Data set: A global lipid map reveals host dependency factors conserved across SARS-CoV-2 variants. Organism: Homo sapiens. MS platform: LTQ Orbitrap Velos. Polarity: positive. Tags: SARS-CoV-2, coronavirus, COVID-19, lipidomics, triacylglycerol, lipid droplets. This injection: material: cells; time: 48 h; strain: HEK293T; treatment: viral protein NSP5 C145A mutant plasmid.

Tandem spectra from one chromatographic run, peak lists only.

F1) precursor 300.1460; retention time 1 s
BEGIN PEAKS
161.0351 10
220.2536 10
225.2774 14
241.0128 29
245.8243 6
255.0838 6
265.2043 14
282.2491 65
283.2741 100
END PEAKS

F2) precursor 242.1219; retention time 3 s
BEGIN PEAKS
109.1501 18
156.9815 7
172.1554 3
180.9626 10
194.1282 25
206.1953 31
224.2499 100
225.2635 44
233.1711 12
END PEAKS

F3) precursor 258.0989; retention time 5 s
BEGIN PEAKS
120.9427 1
125.9862 1
129.1118 1
136.0770 2
166.8750 1
192.9311 1
196.0663 1
221.0631 1
258.0972 100
END PEAKS

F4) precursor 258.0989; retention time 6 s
BEGIN PEAKS
212.1496 33
216.1779 17
240.2222 100
241.0609 5
END PEAKS

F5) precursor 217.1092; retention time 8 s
BEGIN PEAKS
81.0799 9
111.0622 7
125.1556 6
142.1631 5
155.1184 100
156.0211 18
157.9939 15
173.1569 75
175.1197 10
199.1362 71
199.9837 5
END PEAKS

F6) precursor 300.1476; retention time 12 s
BEGIN PEAKS
100.0725 5
151.1628 12
155.1241 13
172.0959 21
199.1348 14
214.2745 26
237.2355 15
239.2874 16
255.1921 23
258.2632 8
268.2743 48
283.3541 100
END PEAKS

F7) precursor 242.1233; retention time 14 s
BEGIN PEAKS
72.0674 8
110.1510 3
128.0832 5
182.2153 6
183.0148 30
184.2253 17
197.1920 6
200.2077 21
207.2021 32
214.1960 15
224.1737 83
225.1753 100
END PEAKS

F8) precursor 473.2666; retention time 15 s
BEGIN PEAKS
123.1010 4
213.1863 50
251.1903 32
277.1828 11
330.3454 47
355.0986 25
369.1972 11
383.3036 17
388.3276 39
391.0257 86
392.0649 71
413.2806 25
415.2532 14
428.8208 32
443.5388 31
455.3453 62
456.4510 100
END PEAKS

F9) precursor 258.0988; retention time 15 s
BEGIN PEAKS
93.0939 2
108.9644 1
110.9075 2
192.7997 1
208.2595 1
239.0065 2
247.1399 1
258.0971 100
END PEAKS

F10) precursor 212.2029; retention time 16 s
BEGIN PEAKS
58.0435 4
86.1147 100
99.0972 10
108.1253 12
127.1559 18
128.1094 15
137.0577 4
141.1789 14
150.1820 10
154.1740 3
166.1727 14
178.0013 26
194.1877 3
195.2173 6
END PEAKS

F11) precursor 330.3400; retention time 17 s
BEGIN PEAKS
99.9909 1
102.0891 1
121.1206 1
227.1781 1
248.9664 1
270.8059 1
284.0505 1
330.3376 100
END PEAKS

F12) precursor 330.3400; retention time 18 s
BEGIN PEAKS
128.0918 13
137.0946 18
169.2201 8
177.1158 26
186.0327 10
244.9902 28
247.7995 7
251.0165 25
253.1121 100
254.2132 37
263.0874 42
270.3022 18
273.8456 47
284.1481 11
294.2125 6
302.3118 13
312.2308 91
313.2846 89
END PEAKS

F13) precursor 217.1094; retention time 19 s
BEGIN PEAKS
105.1258 4
111.0082 24
125.1266 13
129.1109 20
143.1866 6
155.1738 53
158.0658 31
173.1645 100
199.2510 69
END PEAKS

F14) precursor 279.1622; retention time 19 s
BEGIN PEAKS
99.9936 40
170.8470 33
220.9724 100
END PEAKS

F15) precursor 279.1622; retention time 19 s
BEGIN PEAKS
125.0844 12
149.0639 80
166.9979 13
181.1693 6
203.1579 21
204.2440 4
205.1333 100
220.1951 7
220.9479 13
243.2679 33
251.0657 7
261.0673 60
END PEAKS

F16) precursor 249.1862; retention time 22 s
BEGIN PEAKS
121.1026 15
147.1397 12
161.1058 84
175.0092 22
176.1904 100
203.2487 5
221.1909 21
END PEAKS

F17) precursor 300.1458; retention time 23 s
BEGIN PEAKS
111.0255 12
139.0262 12
197.2125 4
227.0978 10
228.1122 6
243.2546 15
267.7377 7
271.1847 6
272.3395 20
273.3196 6
283.2748 100
END PEAKS

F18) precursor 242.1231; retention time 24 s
BEGIN PEAKS
80.9960 14
84.0629 20
86.0503 26
156.8990 26
163.9375 9
165.1939 13
179.1587 14
186.1738 17
200.0999 7
207.0266 15
224.2026 100
225.0446 74
END PEAKS

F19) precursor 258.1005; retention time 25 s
BEGIN PEAKS
91.0509 2
100.9408 2
107.0048 2
219.8306 1
230.1423 2
247.9275 2
256.1844 2
258.0967 100
END PEAKS

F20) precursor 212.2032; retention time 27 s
BEGIN PEAKS
70.0969 7
86.1203 100
139.0827 25
141.1336 13
152.1641 28
165.9996 6
194.1929 21
195.2437 17
END PEAKS

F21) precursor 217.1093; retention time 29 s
BEGIN PEAKS
59.0735 10
111.1480 7
132.8283 10
155.0989 64
157.0637 8
158.0147 11
173.0708 100
189.2029 10
199.1544 65
END PEAKS

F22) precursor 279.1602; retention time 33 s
BEGIN PEAKS
67.0717 4
74.0769 9
108.9009 5
149.0490 72
151.1732 10
155.0970 3
167.0312 12
205.1598 100
217.0983 21
221.0585 26
237.0448 10
261.2720 70
END PEAKS

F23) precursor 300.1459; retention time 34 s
BEGIN PEAKS
80.9850 3
93.0824 7
95.0022 8
137.0958 6
193.1266 10
206.1011 7
223.2692 4
225.1927 27
268.2522 35
273.3274 15
281.1191 7
282.2912 30
283.2524 100
END PEAKS

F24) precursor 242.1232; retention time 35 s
BEGIN PEAKS
142.1642 91
156.1477 4
181.1544 26
182.1398 33
207.1926 100
END PEAKS

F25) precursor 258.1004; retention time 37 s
BEGIN PEAKS
94.9446 2
136.0159 2
161.9999 2
185.9318 2
258.0970 100
END PEAKS

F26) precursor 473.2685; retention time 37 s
BEGIN PEAKS
102.1160 12
129.0013 12
224.8709 6
253.2665 34
286.1690 19
296.3084 3
354.9246 41
357.4068 100
367.0679 17
371.2261 15
377.3271 20
381.1640 58
386.3721 21
392.4119 12
399.3401 26
411.1180 68
413.1082 10
414.0173 47
415.2405 40
455.2710 51
456.7744 20
END PEAKS

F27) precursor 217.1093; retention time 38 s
BEGIN PEAKS
110.8627 17
119.1013 4
125.0611 3
155.0747 100
157.9699 15
173.1125 38
199.1402 41
END PEAKS

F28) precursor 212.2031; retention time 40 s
BEGIN PEAKS
58.0521 26
114.0948 16
122.0604 24
124.1485 61
127.1075 43
141.0981 43
150.0976 7
171.0458 42
178.1895 100
179.1478 58
195.2290 68
END PEAKS

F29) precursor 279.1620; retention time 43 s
BEGIN PEAKS
109.0564 13
131.0951 4
149.0402 47
194.9902 6
196.8897 11
201.2144 14
203.0391 4
205.0932 100
206.1866 8
207.2661 5
221.1243 8
233.2746 4
243.0226 5
251.2225 10
261.2276 65
END PEAKS

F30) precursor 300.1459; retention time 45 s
BEGIN PEAKS
111.0647 5
124.1017 11
201.1028 9
226.1874 5
240.9810 6
257.2202 13
269.7673 21
273.1385 3
281.1067 3
282.2668 20
283.3513 100
END PEAKS

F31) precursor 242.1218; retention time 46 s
BEGIN PEAKS
57.9036 14
150.1870 18
182.1903 14
200.9217 35
206.0667 11
224.2054 100
225.1315 34
END PEAKS

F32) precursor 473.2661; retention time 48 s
BEGIN PEAKS
195.0709 7
255.1690 26
293.0812 7
333.2186 32
341.6571 4
355.2278 26
357.4109 38
360.4305 31
375.2551 37
383.1138 6
388.0119 8
390.9763 76
391.9930 14
397.2824 32
399.7896 35
405.0984 4
412.8483 4
413.6826 34
414.9128 16
455.4323 100
456.5552 17
461.1805 21
END PEAKS

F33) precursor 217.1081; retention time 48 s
BEGIN PEAKS
109.1161 4
111.1121 3
129.0795 13
155.0282 100
158.1331 6
173.1777 92
199.0443 70
200.1179 10
END PEAKS

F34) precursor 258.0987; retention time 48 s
BEGIN PEAKS
100.1389 1
140.1160 2
186.9669 2
192.9799 3
258.0966 100
END PEAKS

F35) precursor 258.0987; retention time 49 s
BEGIN PEAKS
146.0370 19
198.2269 19
210.0062 10
240.0804 100
241.1612 42
END PEAKS

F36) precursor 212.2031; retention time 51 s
BEGIN PEAKS
130.9491 100
136.1395 98
141.1194 55
152.1740 51
154.0963 47
170.1889 99
177.1460 23
178.1441 52
180.1753 92
194.1859 80
END PEAKS

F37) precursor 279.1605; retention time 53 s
BEGIN PEAKS
81.0846 6
99.1283 4
109.0891 15
149.0258 6
161.0588 7
165.1999 7
167.0519 7
186.0006 6
203.1984 5
205.0768 100
209.1735 7
219.1707 6
221.1380 6
234.9531 5
261.2350 28
END PEAKS

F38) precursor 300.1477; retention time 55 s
BEGIN PEAKS
80.9518 6
111.0628 12
223.2599 9
226.0232 10
227.2054 27
234.0989 16
239.1637 4
241.1852 7
254.2793 4
268.2769 5
270.3046 10
283.1829 100
END PEAKS

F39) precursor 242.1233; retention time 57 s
BEGIN PEAKS
114.0888 44
129.1080 30
137.0125 20
149.1348 19
152.1940 20
181.0772 12
184.1700 13
207.1765 100
END PEAKS

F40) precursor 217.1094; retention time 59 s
BEGIN PEAKS
155.1707 64
158.0623 16
161.1610 4
173.1636 100
176.1825 11
199.2462 38
END PEAKS

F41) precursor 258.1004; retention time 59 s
BEGIN PEAKS
137.9479 1
167.0324 1
222.2174 2
225.0123 2
258.0972 100
END PEAKS

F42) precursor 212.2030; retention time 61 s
BEGIN PEAKS
109.0253 38
123.0928 7
136.1622 27
138.0617 45
152.1140 100
154.1495 17
171.0711 56
195.0294 39
END PEAKS

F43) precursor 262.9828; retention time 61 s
BEGIN PEAKS
105.0382 100
125.1547 17
149.1586 10
180.1947 8
188.9999 10
205.0550 11
245.1415 86
246.1569 26
END PEAKS

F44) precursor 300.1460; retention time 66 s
BEGIN PEAKS
242.0811 19
254.2889 27
264.3151 20
282.2814 55
283.3109 100
END PEAKS

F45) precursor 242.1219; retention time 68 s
BEGIN PEAKS
156.1889 40
163.1530 7
182.0360 17
224.2865 56
225.2601 100
END PEAKS

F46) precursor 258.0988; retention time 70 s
BEGIN PEAKS
91.0490 1
97.0561 2
109.9680 1
110.8559 1
243.9552 2
258.0971 100
END PEAKS

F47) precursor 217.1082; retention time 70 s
BEGIN PEAKS
89.0937 3
111.0860 19
128.0408 5
129.1143 15
147.1188 17
155.0727 100
156.9449 12
173.1609 31
176.0563 3
198.9894 85
END PEAKS

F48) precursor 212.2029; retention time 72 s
BEGIN PEAKS
108.0880 17
153.0868 100
155.1786 43
194.1999 25
195.1210 44
END PEAKS

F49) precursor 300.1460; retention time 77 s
BEGIN PEAKS
83.1048 13
112.0334 7
123.0622 16
156.0900 27
158.1335 4
165.0735 11
199.2389 4
243.2164 18
265.1147 9
268.2661 10
281.2970 21
282.3271 100
283.2365 40
END PEAKS

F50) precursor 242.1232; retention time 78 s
BEGIN PEAKS
60.0404 7
128.0955 10
224.2467 100
225.2594 28
END PEAKS

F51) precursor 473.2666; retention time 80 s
BEGIN PEAKS
147.0637 48
188.0536 3
233.2948 41
259.0091 28
264.9960 16
283.3509 35
303.0829 8
329.2433 21
345.0958 12
357.3687 25
364.9872 22
383.3022 55
388.1564 35
391.0171 100
401.0673 13
404.8384 54
409.7607 45
414.3393 87
415.1707 33
417.4644 13
427.3518 11
429.0754 34
455.1887 40
END PEAKS
